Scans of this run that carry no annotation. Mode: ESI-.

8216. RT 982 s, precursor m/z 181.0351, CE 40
medium: 82.9762, 108.9961, 166.9797. large: 149.0094, 167.0192.

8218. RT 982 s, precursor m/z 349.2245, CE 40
small: 80.5165, 143.2328, 242.2263. medium: 317.1965. large: 349.2248.

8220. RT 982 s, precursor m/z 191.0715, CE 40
large: 51.9336, 58.9947, 59.0140, 96.9331, 106.9279, 108.9965, 159.0467.

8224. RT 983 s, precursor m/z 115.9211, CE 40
small: 100.9263. medium: 99.9261. large: 115.9210.

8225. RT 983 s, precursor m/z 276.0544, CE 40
medium: 134.0898, 145.0293, 232.0466, 270.8931. large: 130.0176, 131.0143, 144.0335, 276.0545.

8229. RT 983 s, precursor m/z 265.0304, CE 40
medium: 55.9221, 89.9321, 96.9605, 131.0143, 221.0234, 265.0315. large: 133.0095.

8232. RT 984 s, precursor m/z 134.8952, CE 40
small: 99.9262, 120.9766. large: 134.8950.

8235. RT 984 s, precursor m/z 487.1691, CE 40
small: 109.1319, 176.8451, 211.2712, 222.8463, 242.9454, 294.6839, 380.2659. medium: 423.1135, 455.1383. large: 487.1702.

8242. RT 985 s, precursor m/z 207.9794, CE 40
medium: 63.0340, 178.9118, 186.8910. large: 59.0141.

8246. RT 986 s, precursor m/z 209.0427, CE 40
medium: 179.9111, 182.1357. large: 178.9111.

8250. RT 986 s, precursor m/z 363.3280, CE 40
small: 70.8342, 72.5162, 92.2847, 116.6755. medium: 149.1104. large: 363.3269.

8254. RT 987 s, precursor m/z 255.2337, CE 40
small: 116.9284. large: 255.2336.

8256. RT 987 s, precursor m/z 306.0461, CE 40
large: 59.0891, 174.0247, 175.0204, 288.0334, 302.2837.

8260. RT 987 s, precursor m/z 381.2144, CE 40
small: 231.2834. medium: 321.1943, 363.1482. large: 59.0140.

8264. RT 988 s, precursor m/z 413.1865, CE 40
small: 169.1128, 186.9738, 232.7636, 317.0837, 381.1654, 407.0527, 413.1866. medium: 154.9479. large: 168.9634.

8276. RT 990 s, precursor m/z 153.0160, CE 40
small: 78.9594, 89.0024, 134.0090. medium: 153.0164. large: 133.0096.

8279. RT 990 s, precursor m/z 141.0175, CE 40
medium: 125.9058. large: 59.0140.

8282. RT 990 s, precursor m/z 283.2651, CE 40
small: 199.8532. large: 283.2650.

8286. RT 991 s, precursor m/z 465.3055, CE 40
small: 53.9814, 407.0446. large: 96.9604, 465.2987.

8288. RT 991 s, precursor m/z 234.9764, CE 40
small: 148.9397, 190.9868, 207.9525, 234.9760. large: 59.0140.

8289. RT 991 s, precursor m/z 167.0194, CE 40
medium: 66.0234, 76.9708, 134.9932, 153.0041. large: 147.0253.

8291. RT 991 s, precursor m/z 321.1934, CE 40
small: 73.0673, 94.9808, 150.9886, 287.1511, 302.2978. medium: 76.9703, 303.1815. large: 321.1927.

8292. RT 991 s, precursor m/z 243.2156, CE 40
small: 57.1702, 136.3161, 153.2503. medium: 142.9251. large: 243.2156.

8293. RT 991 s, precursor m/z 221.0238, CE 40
large: 51.9915, 70.7954, 79.1374, 81.3206, 87.2083, 89.0027, 105.9021, 107.2493, 206.3466, 215.3086.

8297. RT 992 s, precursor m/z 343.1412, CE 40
medium: 99.9263, 173.9457. large: 177.9031, 302.2915, 343.1405.

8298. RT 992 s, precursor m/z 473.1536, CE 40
medium: 102.1129, 107.8569, 228.9301, 423.1209. large: 473.1512.

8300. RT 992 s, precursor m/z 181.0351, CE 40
medium: 66.0859, 69.9322, 166.9801, 167.0199. large: 149.0086.

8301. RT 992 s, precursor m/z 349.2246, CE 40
small: 59.8978. medium: 54.9587, 105.0452, 149.1148, 164.9972, 317.1963. large: 349.2245.

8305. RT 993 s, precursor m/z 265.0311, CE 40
medium: 96.9601, 131.0139, 176.8144, 221.0232, 265.0295. large: 133.0096.

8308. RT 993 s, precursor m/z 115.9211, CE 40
small: 100.9263. medium: 99.9261. large: 115.9210.

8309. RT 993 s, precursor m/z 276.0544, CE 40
medium: 73.0705, 115.8429, 144.0327, 145.0298, 150.0011, 232.0460, 236.0971. large: 130.0176, 131.0142, 276.0545.

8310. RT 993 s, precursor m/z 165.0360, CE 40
small: 56.9143, 73.9243, 147.9328. medium: 74.9907, 118.9243, 146.0285. large: 145.0301, 149.0099.

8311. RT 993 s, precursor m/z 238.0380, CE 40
medium: 110.9223, 129.8856, 222.1023. large: 59.0140.

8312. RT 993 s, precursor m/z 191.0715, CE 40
medium: 57.9985, 111.0952, 159.0479, 177.9033. large: 58.9947, 59.0140, 108.9966.

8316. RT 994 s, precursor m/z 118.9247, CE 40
small: 99.9264, 101.9241. large: 118.9246.

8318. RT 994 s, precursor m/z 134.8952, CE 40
small: 99.9259, 120.9776. large: 134.8950.

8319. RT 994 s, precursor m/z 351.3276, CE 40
small: 163.0388, 192.1059, 286.7726. large: 351.3280.

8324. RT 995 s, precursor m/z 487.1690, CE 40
medium: 81.0129, 242.9481, 284.9383, 286.2531, 318.1585, 455.1375. large: 487.1691.

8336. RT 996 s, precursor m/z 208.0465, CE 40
medium: 56.9063, 177.9030. large: 59.0139, 178.9109.

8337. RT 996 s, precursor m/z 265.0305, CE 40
small: 247.0196, 249.0322. medium: 96.9600, 131.0142, 221.0238, 265.0313. large: 133.0094.

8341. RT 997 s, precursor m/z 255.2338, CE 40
small: 255.2995. large: 255.2336.

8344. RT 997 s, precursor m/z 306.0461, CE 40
medium: 88.9552, 101.1259, 130.0171, 131.0135, 302.3074, 306.0452. large: 174.0243, 175.0220, 288.0348.

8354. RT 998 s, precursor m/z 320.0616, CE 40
large: 74.9412, 105.0536, 140.0984, 228.2249, 246.8744, 252.0274.

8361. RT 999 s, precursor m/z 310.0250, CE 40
large: 63.1702, 185.2425, 249.2322, 292.0140.

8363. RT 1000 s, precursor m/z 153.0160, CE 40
small: 78.9593, 89.0027, 134.0086. medium: 153.0157. large: 133.0096.

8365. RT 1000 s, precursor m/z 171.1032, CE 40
small: 62.9453. large: 171.1030.

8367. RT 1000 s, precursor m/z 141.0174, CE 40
medium: 80.9598, 84.8835, 101.1317. large: 59.0141.

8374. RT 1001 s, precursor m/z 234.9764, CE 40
small: 103.0016, 148.9391, 207.9522, 234.9767. large: 59.0140.

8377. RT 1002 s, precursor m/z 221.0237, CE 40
small: 51.0167, 87.0067, 88.0059, 177.0169, 203.0131. medium: 89.0025. large: 221.0238.

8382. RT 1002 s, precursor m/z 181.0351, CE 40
medium: 95.8911, 177.0936. large: 149.0090, 167.0197.

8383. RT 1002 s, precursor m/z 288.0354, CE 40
small: 67.0444, 103.0788, 148.9728, 149.0943. large: 288.0356.

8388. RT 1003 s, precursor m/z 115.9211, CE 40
small: 100.9263. large: 99.9261, 115.9210.

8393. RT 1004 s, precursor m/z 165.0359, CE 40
medium: 61.9363, 68.9230, 112.0224, 124.0699, 146.0287, 150.0679. large: 145.0300, 149.0102.

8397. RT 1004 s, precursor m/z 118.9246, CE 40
small: 99.9259, 101.9242. large: 118.9245.

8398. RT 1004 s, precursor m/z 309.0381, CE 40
large: 80.9589, 101.1267, 177.0164, 291.0233, 295.2296.

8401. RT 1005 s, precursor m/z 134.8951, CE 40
small: 99.9261, 120.9773. large: 134.8951.

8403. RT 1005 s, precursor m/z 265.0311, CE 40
small: 96.9606, 132.0132, 134.0089, 183.1060, 245.0257, 247.0198. medium: 131.0140, 221.0242, 265.0323. large: 133.0095.

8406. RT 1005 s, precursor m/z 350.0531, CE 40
large: 149.1105, 160.0469, 218.0321, 219.0294, 332.0460.

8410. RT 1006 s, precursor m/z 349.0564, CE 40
large: 80.0059, 80.8683, 129.8801, 129.8954, 217.0352, 218.0321, 225.1227, 246.9891.

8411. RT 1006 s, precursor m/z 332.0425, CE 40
medium: 171.1821, 177.1082. large: 288.0350, 314.0307, 332.0421.

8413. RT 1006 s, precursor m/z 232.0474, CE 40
small: 86.0103, 87.0070, 142.9253, 143.9250. medium: 59.0140. large: 232.0472.

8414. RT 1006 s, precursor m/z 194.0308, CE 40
medium: 101.1281, 101.9391, 188.9803. large: 130.0175, 131.0142.

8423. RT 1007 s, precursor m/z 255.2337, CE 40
small: 149.1054. large: 255.2337.

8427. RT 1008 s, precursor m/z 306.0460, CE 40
small: 218.0309, 289.0324. medium: 130.0175, 131.0141, 244.0274, 262.0397, 306.0450. large: 174.0245, 175.0208, 288.0352.

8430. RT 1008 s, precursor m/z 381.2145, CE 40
medium: 57.2212, 88.3372, 119.4927, 198.4567, 233.3356. large: 59.0140.

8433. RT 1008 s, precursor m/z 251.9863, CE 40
large: 61.3363, 66.2496, 68.8472, 114.1668, 126.3604, 149.1177, 164.5073, 191.9652, 197.6246, 209.9755.

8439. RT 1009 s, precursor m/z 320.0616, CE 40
medium: 80.0925. large: 86.9381, 128.1231, 174.0243, 175.0210, 188.0414, 189.0367, 288.0369, 302.0525.

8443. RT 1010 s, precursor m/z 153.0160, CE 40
small: 101.1295. medium: 153.0161. large: 133.0096.

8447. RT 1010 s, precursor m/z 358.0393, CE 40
medium: 83.0222, 97.0794, 101.1240, 172.9306, 302.2809. large: 314.0322, 358.0414.

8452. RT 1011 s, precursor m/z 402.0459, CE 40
medium: 89.0505, 101.1293, 149.1128, 210.0178. large: 358.0382, 384.0364, 402.0444.

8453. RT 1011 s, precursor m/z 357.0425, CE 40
medium: 54.0520, 155.8285, 302.2939. large: 313.0340, 357.0419.

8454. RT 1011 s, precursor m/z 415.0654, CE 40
large: 61.0161, 88.0422, 101.1205, 126.0609, 158.0275, 295.1082, 397.0540, 415.0682.

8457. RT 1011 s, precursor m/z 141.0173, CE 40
small: 58.1647, 66.2416, 82.8510. large: 59.0140.

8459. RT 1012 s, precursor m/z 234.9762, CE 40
small: 148.9394, 190.9860, 191.9842, 207.9529, 234.9761. large: 59.0140.

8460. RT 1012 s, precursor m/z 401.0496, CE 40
medium: 149.1133, 236.9722, 249.7392, 302.2964, 313.0363. large: 383.0399, 401.0495.

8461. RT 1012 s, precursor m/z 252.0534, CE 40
large: 61.3569, 191.9658, 209.9760, 229.6419.

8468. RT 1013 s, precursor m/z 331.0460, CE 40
small: 87.0788. medium: 287.0389, 288.0352, 306.0662. large: 313.0355, 331.0444.

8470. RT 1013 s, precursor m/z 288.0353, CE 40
small: 101.1348, 143.0367, 225.2044, 244.0290. large: 288.0353.

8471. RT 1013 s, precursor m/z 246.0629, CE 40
medium: 142.9249, 143.9260, 202.0397, 237.9260. large: 115.0210, 246.0647.

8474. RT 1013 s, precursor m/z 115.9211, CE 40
small: 100.9267. large: 99.9261, 115.9210.

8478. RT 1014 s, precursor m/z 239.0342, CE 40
small: 138.0009, 152.9709, 203.0091. large: 59.0140.

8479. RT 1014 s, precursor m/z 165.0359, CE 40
small: 61.6620. medium: 90.2154, 145.2601, 148.9960, 165.0374. large: 145.0301.

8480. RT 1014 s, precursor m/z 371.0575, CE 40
medium: 59.0139, 101.1393, 107.9580, 144.8846, 149.1249, 352.0285. large: 302.2864, 327.0502, 371.0572.

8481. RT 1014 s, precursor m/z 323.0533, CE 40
large: 71.9896, 73.0666, 89.9502, 103.9970, 142.9276, 147.1699, 193.9951, 246.8314.

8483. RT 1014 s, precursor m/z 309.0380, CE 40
medium: 133.0094, 175.0220, 289.0330, 302.2808, 309.0421. large: 177.0158, 291.0289.

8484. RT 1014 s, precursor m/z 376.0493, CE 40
large: 50.0317, 94.0034, 166.1094, 250.9979, 358.0388.

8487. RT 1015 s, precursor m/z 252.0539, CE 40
large: 55.0086, 148.0097, 175.0447, 209.9759.

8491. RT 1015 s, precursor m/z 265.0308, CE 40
small: 132.0133, 132.9797, 245.0242, 247.0212. medium: 131.0140, 221.0236, 265.0316. large: 133.0094.

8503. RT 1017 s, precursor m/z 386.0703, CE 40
medium: 148.0191, 152.9745. large: 59.0140, 386.0717.

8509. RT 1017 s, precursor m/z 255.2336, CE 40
small: 63.8078. large: 255.2337.

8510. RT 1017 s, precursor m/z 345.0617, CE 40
medium: 123.9137, 301.0531. large: 164.0521, 345.0611.

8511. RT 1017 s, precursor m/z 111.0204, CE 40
large: 62.1305, 62.3376, 86.8014, 105.5518, 111.0201.

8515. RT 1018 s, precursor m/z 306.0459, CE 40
small: 218.0324, 289.0325. medium: 130.0175, 131.0139, 244.0279, 262.0382, 306.0453. large: 174.0245, 175.0209, 288.0352.

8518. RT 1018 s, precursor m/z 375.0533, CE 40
medium: 58.0457, 154.1442, 369.6717. large: 313.0361, 357.0440.

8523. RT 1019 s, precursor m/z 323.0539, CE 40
large: 52.1067, 53.5272, 72.1010, 77.7582, 89.8708, 112.6358, 169.8056.

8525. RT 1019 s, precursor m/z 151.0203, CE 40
small: 96.0562, 136.0168, 151.0214. medium: 132.0134. large: 131.0141.

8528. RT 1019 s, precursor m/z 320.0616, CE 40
medium: 66.0935, 101.1316, 302.2848. large: 174.0251, 175.0212, 188.0403, 189.0368, 288.0367, 302.0510.

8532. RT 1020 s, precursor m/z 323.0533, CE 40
large: 63.0592, 133.0102, 177.0153, 219.9925.

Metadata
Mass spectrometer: Thermo Q Exactive HF hybrid Orbitrap
Preparation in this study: Cortex ground in liquid nitrogen, extracted with 80% methanol, diluted to 53% methanol, centrifuged. Reversed-phase UHPLC (Hypersil GOLD aQ) on Q Exactive HF, positive and negative modes; Compound Discoverer 3.1.
Study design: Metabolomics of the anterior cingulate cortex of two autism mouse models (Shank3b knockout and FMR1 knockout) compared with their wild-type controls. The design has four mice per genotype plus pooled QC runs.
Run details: run type: pooled QC; material: Brain cortex; chromatography: Reversed phase; Thermo Hypersil GOLD aQ (100 x 2.1mm,1.9um)
Study: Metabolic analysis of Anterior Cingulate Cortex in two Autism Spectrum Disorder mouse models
